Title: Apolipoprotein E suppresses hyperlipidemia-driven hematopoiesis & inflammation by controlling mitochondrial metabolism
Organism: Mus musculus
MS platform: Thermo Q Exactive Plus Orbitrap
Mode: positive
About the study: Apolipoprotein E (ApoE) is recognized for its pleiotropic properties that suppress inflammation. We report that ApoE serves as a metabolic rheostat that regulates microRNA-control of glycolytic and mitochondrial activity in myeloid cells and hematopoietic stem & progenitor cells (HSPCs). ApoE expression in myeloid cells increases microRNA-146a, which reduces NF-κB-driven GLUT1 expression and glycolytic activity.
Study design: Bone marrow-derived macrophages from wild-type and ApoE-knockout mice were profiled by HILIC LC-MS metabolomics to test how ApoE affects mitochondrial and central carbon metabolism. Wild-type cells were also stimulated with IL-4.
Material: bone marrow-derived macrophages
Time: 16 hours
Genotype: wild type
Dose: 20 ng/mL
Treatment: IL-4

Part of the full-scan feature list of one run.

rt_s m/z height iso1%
4 74.098 2.5e5 -
6 210.181 1.2e5 -
8 185.165 4.2e5 -
8 74.099 2.5e5 -
10 238.228 1.0e6 13
10 183.149 7.9e4 -
39 90.055 1.5e6 -
39 101.071 1.2e6 -
51 101.071 1.2e6 -
58 90.055 1.6e6 -
67 278.955 9.4e4 -
91 90.055 1.6e6 -
106 358.368 1.1e5 -
124 274.274 1.2e5 -
131 210.053 1.4e5 -
132 194.079 9.7e4 -
134 331.061 1.6e5 -
134 310.132 1.4e5 -
134 315.087 7.9e4 -
136 267.006 1.7e5 -
136 314.342 1.7e5 -
136 282.980 9.2e4 -
136 251.032 8.2e4 -
138 230.248 1.2e5 -
139 202.969 7.2e5 4
139 218.943 5.5e5 6
139 186.995 4.8e5 -
139 284.972 1.8e5 -
139 300.946 1.2e5 -
139 268.998 1.0e5 -
141 146.019 6.5e5 5
141 281.090 5.0e5 -
141 262.978 2.8e5 -
141 247.004 2.2e5 15
141 83.063 1.5e5 -
141 234.917 1.4e5 -
141 365.157 1.2e5 -
141 344.228 1.1e5 -
141 409.183 1.0e5 -
141 300.201 1.0e5 -
141 349.183 9.5e4 -
141 453.209 8.8e4 -
141 388.254 8.4e4 -
141 360.957 8.0e4 -
141 129.139 8.0e4 -
143 146.165 1.4e6 7
143 206.077 1.1e6 5
143 222.055 1.1e6 -
143 222.005 6.3e5 -
143 241.050 2.9e5 -
143 246.206 2.7e5 16
143 224.088 2.3e5 -
143 305.157 1.8e5 -
143 265.116 1.6e5 -
143 321.131 1.2e5 -
143 301.187 1.1e5 -
143 402.098 8.4e4 -
143 294.929 8.1e4 -
143 256.175 7.9e4 -
143 239.978 7.3e4 -
145 261.131 2.4e5 11
145 277.105 1.4e5 21
146 307.062 8.0e4 33
148 101.071 1.1e6 -
148 217.105 3.2e5 8
148 278.955 1.8e5 -
148 233.079 1.1e5 -
148 323.040 9.3e4 -
148 344.981 7.7e4 -
164 90.055 1.6e6 -
165 83.063 1.1e5 -
167 492.324 7.8e5 31
167 475.297 1.3e5 -
169 891.353 2.8e5 64
169 871.179 2.0e5 73
169 891.278 1.7e5 -
170 721.506 1.7e6 48
170 850.250 1.0e6 79
170 98.488 3.6e5 -
170 723.142 2.9e5 47
170 701.408 2.8e5 47
170 797.161 2.5e5 65
170 98.486 2.2e5 -
170 131.082 8.6e4 -
172 776.231 1.5e6 70
172 885.367 7.3e5 -
172 684.202 4.1e5 69
172 851.518 3.1e5 86
172 758.219 2.3e5 52
172 75.608 2.0e5 -
172 700.313 1.5e5 -
172 891.516 1.5e5 -
172 458.314 1.2e5 -
172 832.241 1.2e5 -
172 686.180 1.2e5 -
172 889.498 1.1e5 -
172 98.504 1.0e5 -
172 682.363 8.9e4 -
174 864.572 1.6e6 52
174 72.703 1.6e6 -
174 663.453 1.3e6 50
174 675.260 1.2e6 35
174 385.274 1.2e6 24
174 72.701 7.7e5 -
174 387.290 6.1e5 24
174 72.814 5.2e5 -
174 659.287 4.9e5 48
174 858.527 4.3e5 60
174 649.124 3.6e5 54
174 867.514 3.4e5 49
174 849.504 3.4e5 47
174 444.299 3.0e5 -
174 98.282 3.0e5 -
174 869.529 2.9e5 53
174 98.506 2.8e5 -
174 876.574 2.7e5 46
174 72.813 2.7e5 -
174 98.280 1.9e5 -
174 852.572 1.6e5 -
174 878.587 1.4e5 -
174 502.341 1.4e5 -
174 827.521 1.3e5 -
175 814.558 1.3e6 53
175 419.316 7.0e5 -
175 450.322 6.1e5 -
175 686.357 5.1e5 46
175 429.240 4.7e5 -
175 537.536 4.6e5 -
175 638.337 4.6e5 -
175 416.267 4.6e5 -
175 803.520 4.0e5 52
175 369.352 3.7e5 -
175 821.532 3.2e5 43
175 506.254 3.1e5 -
175 345.185 3.0e5 -
175 371.101 2.8e5 -
175 575.106 2.7e5 45
175 621.310 2.7e5 -
175 413.267 2.6e5 -
175 843.514 2.4e5 -
175 824.545 1.8e5 -
175 859.486 1.8e5 -
175 389.306 1.7e5 -
175 327.175 1.5e5 -
175 835.527 1.2e5 -
177 402.322 1.1e6 -
177 812.542 9.5e5 51
177 127.112 9.5e5 -
177 339.289 7.8e5 23
177 394.260 7.5e5 24
177 670.327 7.4e5 39
177 480.157 7.2e5 43
177 672.342 7.1e5 33
177 443.220 6.5e5 -
177 405.263 5.8e5 -
177 792.573 5.3e5 60
177 810.527 4.7e5 42
177 420.332 4.6e5 -
177 790.558 4.6e5 52
177 149.023 4.0e5 -
177 452.337 3.9e5 -
177 389.269 3.8e5 -
177 183.174 3.6e5 -
177 488.325 3.6e5 -
177 532.352 3.5e5 -
177 384.347 3.2e5 -
177 463.131 2.9e5 -
177 519.335 2.7e5 -
177 377.233 2.7e5 -
177 427.246 2.5e5 -
177 398.363 2.4e5 -
177 279.159 2.3e5 -
177 361.273 2.2e5 -
177 414.358 2.2e5 -
177 429.373 2.1e5 -
177 468.441 1.9e5 -
177 312.155 1.4e5 -
179 360.181 1.1e6 -
179 344.280 9.1e5 -
179 424.306 9.0e5 -
179 703.706 8.1e5 52
179 356.316 7.4e5 -
179 407.279 7.3e5 -
179 358.295 7.3e5 -
179 169.159 6.9e5 -
179 436.269 6.2e5 -
179 460.294 5.6e5 -
179 366.228 5.6e5 -
179 440.410 4.6e5 -
179 404.337 4.4e5 -
179 308.144 4.4e5 -
179 155.143 3.3e5 -
179 522.251 3.2e5 -
179 441.788 3.1e5 -
179 387.311 3.1e5 -
179 388.305 2.9e5 -
179 430.389 2.7e5 -
179 141.127 2.4e5 -
179 538.520 2.2e5 -
179 441.262 1.6e5 -
